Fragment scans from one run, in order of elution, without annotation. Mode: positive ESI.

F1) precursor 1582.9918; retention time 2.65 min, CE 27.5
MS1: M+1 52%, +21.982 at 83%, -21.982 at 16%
184.0737 : 69
483.2495 : 100
484.2524 : 52
485.2555 : 13
502.3294 : 12
520.3413 : 61
526.3304 : 8
542.3237 : 65
543.3256 : 40
544.3385 : 40

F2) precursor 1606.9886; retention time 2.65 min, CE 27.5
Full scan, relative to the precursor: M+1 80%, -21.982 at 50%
184.0738 : 45
483.2501 : 100
484.2535 : 54
507.2495 : 53
508.2521 : 27
542.3240 : 65
543.3254 : 44
544.3373 : 26
566.3265 : 28
567.3297 : 17

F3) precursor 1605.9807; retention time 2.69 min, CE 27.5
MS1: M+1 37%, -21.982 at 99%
146.9816 : 8
483.2496 : 100
484.2526 : 31
507.2506 : 49
508.2537 : 18
542.3235 : 62
543.3282 : 26
558.3614 : 5
566.3259 : 22
567.3287 : 10

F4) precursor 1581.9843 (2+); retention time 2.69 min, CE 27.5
483.2497 : 76
484.2530 : 21
534.3593 : 5
542.3236 : 100
543.3271 : 35
1061.6610 : 9
1062.6597 : 6

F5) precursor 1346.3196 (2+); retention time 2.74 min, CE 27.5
330.0962 : 18
435.2812 : 20
454.5188 : 17
483.2521 : 100
484.2531 : 31
507.2516 : 24
542.3239 : 100
566.3229 : 26
1452.8694 : 25
2414.6543 : 23

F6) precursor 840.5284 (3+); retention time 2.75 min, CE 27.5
175.0966 : 8
177.1126 : 27
239.1492 : 11
283.1766 : 10
287.1501 : 6
307.2641 : 14
309.2795 : 100
310.2834 : 17
327.2028 : 8
371.2286 : 10

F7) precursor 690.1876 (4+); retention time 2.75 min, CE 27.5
231.6950 : 12
283.2643 : 16
309.2791 : 100
310.2847 : 20
447.6759 : 13
635.8435 : 16
647.5430 : 15
677.8242 : 15
1170.8024 : 16
1688.3685 : 23

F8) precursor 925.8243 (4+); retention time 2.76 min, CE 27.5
283.1757 : 14
309.2794 : 100
310.2827 : 21
327.2029 : 16
371.2290 : 13
415.2546 : 11
1657.4529 : 8
2394.2524 : 9
2570.6111 : 9
3304.2617 : 9

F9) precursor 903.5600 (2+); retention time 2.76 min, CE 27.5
131.0704 : 6
133.0864 : 83
134.0893 : 6
155.0701 : 7
177.1123 : 22
239.1487 : 8
309.2791 : 100
310.2824 : 12
327.2021 : 7
371.2275 : 6

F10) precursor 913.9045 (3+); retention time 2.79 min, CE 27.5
221.1388 : 5
239.1498 : 5
283.1764 : 8
307.2633 : 7
309.2794 : 100
310.2827 : 15
327.2021 : 7
331.1753 : 4
371.2293 : 5
415.2560 : 5

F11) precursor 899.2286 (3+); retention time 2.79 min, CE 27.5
239.1495 : 7
283.1760 : 9
307.2645 : 6
309.2795 : 100
310.2835 : 10
327.2025 : 6
331.1748 : 4
371.2276 : 4
415.2562 : 3
419.2284 : 4

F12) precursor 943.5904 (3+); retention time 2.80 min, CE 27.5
195.1231 : 4
239.1494 : 5
283.1763 : 7
309.2796 : 100
310.2838 : 12
327.2024 : 5
331.1777 : 4
371.2308 : 5
415.2570 : 6
463.2564 : 5

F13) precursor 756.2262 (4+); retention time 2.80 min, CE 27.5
239.1500 : 8
283.1764 : 6
283.2650 : 11
287.1498 : 4
307.2633 : 4
309.2795 : 100
310.2828 : 18
371.2286 : 7
463.2553 : 4
503.3064 : 5

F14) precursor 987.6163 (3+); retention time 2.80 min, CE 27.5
283.1781 : 6
309.2795 : 100
310.2841 : 14
327.2029 : 4
371.2281 : 5
482.9124 : 4
1801.9202 : 6
2228.3533 : 6
2619.1318 : 6
2683.2627 : 5

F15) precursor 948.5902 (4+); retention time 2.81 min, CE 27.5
283.1743 : 15
289.1375 : 8
309.2797 : 100
310.2829 : 27
327.2013 : 13
371.2305 : 8
406.8152 : 10
1287.9868 : 13
3419.6018 : 14
3576.6174 : 16

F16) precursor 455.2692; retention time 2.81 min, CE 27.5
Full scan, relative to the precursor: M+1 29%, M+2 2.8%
85.0525 : 23
120.0812 : 32
146.0604 : 15
152.0535 : 21
189.1029 : 12
203.1185 : 54
235.0906 : 91
236.0984 : 86
237.1073 : 8
399.2113 : 100

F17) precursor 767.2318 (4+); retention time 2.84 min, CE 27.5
239.1497 : 8
243.1230 : 4
283.1756 : 9
283.2635 : 6
309.2795 : 100
310.2825 : 19
327.2024 : 8
331.1769 : 4
371.2279 : 4
503.3110 : 5

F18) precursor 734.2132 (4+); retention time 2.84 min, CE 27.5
221.1393 : 4
239.1490 : 9
283.1753 : 8
283.2641 : 10
309.2797 : 100
310.2824 : 15
327.2028 : 5
459.2768 : 4
476.2971 : 3
1664.8358 : 4

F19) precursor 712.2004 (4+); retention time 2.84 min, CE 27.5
239.1494 : 9
283.1768 : 10
283.2637 : 18
307.2643 : 17
309.2798 : 100
310.2818 : 23
327.2003 : 8
371.2307 : 9
2210.6008 : 8
2642.6050 : 7

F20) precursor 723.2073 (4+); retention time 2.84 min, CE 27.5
283.1757 : 6
283.2639 : 13
309.2798 : 100
310.2821 : 15
327.2046 : 6
371.2292 : 5
982.6345 : 4
1695.6864 : 5
1830.1281 : 4
2710.6191 : 4

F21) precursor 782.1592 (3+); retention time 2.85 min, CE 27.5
175.0967 : 8
177.1126 : 29
239.1497 : 9
283.1758 : 14
283.2632 : 21
307.2651 : 16
309.2797 : 100
310.2830 : 22
327.2016 : 9
371.2312 : 10

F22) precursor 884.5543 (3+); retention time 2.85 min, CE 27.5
221.1387 : 4
239.1499 : 6
243.1233 : 5
283.1761 : 8
287.1498 : 4
309.2796 : 100
310.2832 : 16
327.2029 : 7
415.2570 : 4
518.3241 : 6

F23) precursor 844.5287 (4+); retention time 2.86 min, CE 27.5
239.1498 : 4
283.1756 : 7
309.2796 : 100
310.2825 : 22
327.2012 : 7
371.2286 : 6
415.2559 : 4
492.3554 : 4
647.9147 : 4
3245.9946 : 5

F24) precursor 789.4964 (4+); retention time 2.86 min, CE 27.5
221.1394 : 4
239.1498 : 5
283.1767 : 10
283.2632 : 6
309.2798 : 100
310.2827 : 19
311.2849 : 4
327.2019 : 6
371.2295 : 5
375.2018 : 4

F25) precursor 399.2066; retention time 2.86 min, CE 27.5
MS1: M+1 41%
120.0812 : 18
146.0604 : 5
175.0872 : 15
203.1186 : 100
235.0903 : 8
343.1482 : 5
399.2112 : 67

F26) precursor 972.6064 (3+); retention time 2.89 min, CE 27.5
283.1772 : 6
309.2796 : 100
310.2826 : 15
327.2020 : 4
371.2287 : 4
415.2570 : 4

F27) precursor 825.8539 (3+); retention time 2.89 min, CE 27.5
175.0968 : 6
177.1126 : 23
195.1228 : 5
239.1493 : 6
283.1764 : 10
283.2639 : 7
307.2647 : 8
309.2795 : 100
310.2831 : 18
327.2016 : 9

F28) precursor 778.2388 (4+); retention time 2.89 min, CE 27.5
221.1386 : 4
239.1497 : 4
283.1762 : 6
287.1497 : 3
309.2794 : 100
310.2828 : 14
327.2024 : 5
415.2581 : 5
459.2816 : 3
503.3074 : 3

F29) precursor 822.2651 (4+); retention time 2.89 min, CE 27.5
239.1498 : 5
243.1237 : 3
283.1753 : 6
287.5738 : 3
309.2795 : 100
310.2837 : 22
327.2029 : 6
366.3224 : 3
371.2297 : 9
819.3392 : 4

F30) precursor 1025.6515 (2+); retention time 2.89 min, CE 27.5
146.9818 : 18
309.2802 : 22
313.2742 : 11
459.2493 : 70
471.2485 : 37
483.2487 : 12
518.3238 : 100
530.3234 : 25
542.3235 : 15
1286.2310 : 7

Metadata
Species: Mus musculus
Mass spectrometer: Thermo Q Exactive Orbitrap
Medium: control diet
Treatment: dimethyl fumarate
Material: blood plasma
Sample: diet: ctrl
Data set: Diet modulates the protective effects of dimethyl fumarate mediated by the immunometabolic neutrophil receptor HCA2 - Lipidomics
